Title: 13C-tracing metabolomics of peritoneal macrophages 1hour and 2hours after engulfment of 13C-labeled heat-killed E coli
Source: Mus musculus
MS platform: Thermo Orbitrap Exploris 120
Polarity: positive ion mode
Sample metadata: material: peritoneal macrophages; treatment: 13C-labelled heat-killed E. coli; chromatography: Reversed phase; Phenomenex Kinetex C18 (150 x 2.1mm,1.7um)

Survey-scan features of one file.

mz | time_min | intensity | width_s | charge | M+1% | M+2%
102.092 | 1.81 | 1.7e5 | 4 | - | - | -
139.963 | 1.81 | 1.6e5 | 10 | - | - | -
255.157 | 1.81 | 1.3e5 | 2 | - | - | -
229.595 | 1.81 | 1.1e5 | 2 | - | - | -
73.532 | 1.81 | 8.3e4 | 4 | - | - | -
159.969 | 1.81 | 8.9e5 | 11 | - | - | -
167.999 | 1.81 | 2.4e5 | 9 | - | - | -
385.220 | 1.81 | 1.9e5 | 2 | - | - | -
116.524 | 1.81 | 1.9e5 | 8 | - | - | -
122.547 | 1.81 | 1.4e5 | 8 | - | - | -
125.964 | 1.81 | 1.1e5 | 6 | - | - | -
98.016 | 1.81 | 7.4e4 | 3 | - | - | -
90.009 | 1.82 | 9.5e5 | 12 | - | - | -
118.528 | 1.82 | 8.7e5 | 8 | - | - | -
111.969 | 1.82 | 3.5e5 | 10 | - | - | -
185.154 | 1.82 | 1.5e5 | 3 | - | - | -
196.017 | 1.82 | 1.4e5 | 8 | - | - | -
191.001 | 1.82 | 1.2e5 | 6 | - | - | -
172.133 | 1.82 | 5.1e5 | 2 | - | - | -
99.013 | 1.82 | 4.8e5 | 12 | - | - | -
194.115 | 1.82 | 4.1e5 | 2 | - | - | -
353.117 | 1.82 | 2.8e5 | 2 | - | - | -
112.519 | 1.82 | 2.4e5 | 10 | - | - | -
99.011 | 1.82 | 2.4e5 | 11 | - | - | -
257.168 | 1.82 | 1.2e5 | 2 | - | - | -
174.953 | 1.83 | 3.1e5 | 13 | - | - | -
118.086 | 1.83 | 2.2e5 | 22 | - | - | -
235.094 | 1.83 | 1.2e5 | 4 | - | - | -
142.962 | 1.83 | 8.4e4 | 6 | - | - | -
259.190 | 1.83 | 5.8e4 | 2 | - | - | -
174.021 | 1.83 | 4.5e4 | 4 | - | - | -
119.536 | 1.83 | 2.3e5 | 10 | - | - | -
181.996 | 1.83 | 1.6e5 | 8 | - | - | -
129.979 | 1.83 | 6.9e4 | 2 | - | - | -
89.011 | 1.83 | 5.9e4 | 6 | - | - | -
172.956 | 1.84 | 9.8e5 | 12 | - | - | -
115.964 | 1.84 | 5.3e5 | 6 | - | - | -
155.991 | 1.84 | 2.1e5 | 10 | - | - | -
223.180 | 1.84 | 2.1e5 | 5 | - | - | -
165.983 | 1.84 | 1.7e5 | 12 | - | - | -
90.005 | 1.84 | 1.4e5 | 11 | - | - | -
102.536 | 1.84 | 1.1e5 | 9 | - | - | -
241.180 | 1.84 | 9.8e4 | 3 | - | - | -
419.264 | 1.84 | 8.0e4 | 2 | - | - | -
119.528 | 1.84 | 7.2e4 | 9 | - | - | -
160.984 | 1.84 | 6.1e4 | 4 | - | - | -
128.107 | 1.84 | 5.3e4 | 4 | - | - | -
234.957 | 1.84 | 4.8e4 | 5 | - | - | -
256.263 | 1.84 | 4.7e4 | 4 | - | - | -
273.167 | 1.84 | 2.0e5 | 2 | - | - | -
251.185 | 1.84 | 1.7e5 | 2 | - | - | -
305.899 | 1.84 | 1.3e5 | 5 | - | - | -
277.860 | 1.84 | 7.5e4 | 5 | - | - | -
157.974 | 1.84 | 6.6e4 | 5 | - | - | -
161.970 | 1.84 | 5.8e4 | 4 | - | - | -
91.028 | 1.84 | 5.8e4 | 2 | - | - | -
139.041 | 1.84 | 5.5e4 | 7 | - | - | -
115.076 | 1.84 | 1.3e6 | 2 | 1 | 5 | -
110.521 | 1.84 | 7.4e5 | 11 | - | - | -
110.519 | 1.84 | 4.6e5 | 11 | - | - | -
195.993 | 1.84 | 4.5e5 | 14 | - | - | -
137.133 | 1.84 | 1.4e5 | 2 | - | - | -
396.903 | 1.84 | 1.2e5 | 9 | - | - | -
214.123 | 1.84 | 1.2e5 | 2 | - | - | -
284.058 | 1.84 | 1.0e5 | 1 | - | - | -
448.291 | 1.84 | 5.9e4 | 5 | - | - | -
249.957 | 1.84 | 5.9e4 | 4 | - | - | -
213.112 | 1.84 | 4.8e4 | 2 | - | - | -
201.185 | 1.84 | 4.7e4 | 2 | - | - | -
287.889 | 1.85 | 3.8e5 | 9 | - | - | -
180.990 | 1.85 | 3.7e5 | 10 | - | - | -
131.035 | 1.85 | 1.1e5 | 8 | - | - | -
193.504 | 1.85 | 9.1e4 | 5 | - | - | -
97.065 | 1.85 | 7.8e4 | 3 | - | - | -
91.006 | 1.85 | 7.8e4 | 7 | - | - | -
228.175 | 1.85 | 6.0e4 | 4 | - | - | -
359.819 | 1.85 | 5.9e4 | 3 | - | - | -
202.126 | 1.85 | 5.7e4 | 4 | - | - | -
223.169 | 1.85 | 5.5e4 | 6 | - | - | -
269.136 | 1.85 | 5.4e4 | 2 | - | - | -
101.011 | 1.85 | 4.8e4 | 6 | - | - | -
152.995 | 1.85 | 4.1e5 | 10 | - | - | -
441.246 | 1.85 | 2.7e5 | 4 | - | - | -
318.887 | 1.85 | 2.0e5 | 10 | - | - | -
120.026 | 1.85 | 1.1e5 | 8 | - | - | -
224.012 | 1.85 | 8.2e4 | 8 | - | - | -
405.285 | 1.85 | 6.3e4 | 2 | - | - | -
198.149 | 1.85 | 6.0e4 | 2 | - | - | -
271.115 | 1.85 | 5.6e4 | 2 | - | - | -
155.987 | 1.85 | 5.6e4 | 6 | - | - | -
77.001 | 1.85 | 4.6e4 | 4 | - | - | -
182.496 | 1.85 | 4.5e4 | 2 | - | - | -
117.960 | 1.86 | 2.4e5 | 12 | - | - | -
200.996 | 1.86 | 2.3e5 | 11 | - | - | -
217.180 | 1.86 | 1.9e5 | 4 | - | - | -
401.253 | 1.86 | 1.6e5 | 2 | - | - | -
303.058 | 1.86 | 1.4e5 | 12 | - | - | -
291.196 | 1.86 | 1.1e5 | 3 | - | - | -
423.295 | 1.86 | 9.1e4 | 2 | - | - | -
166.991 | 1.86 | 8.3e4 | 6 | - | - | -
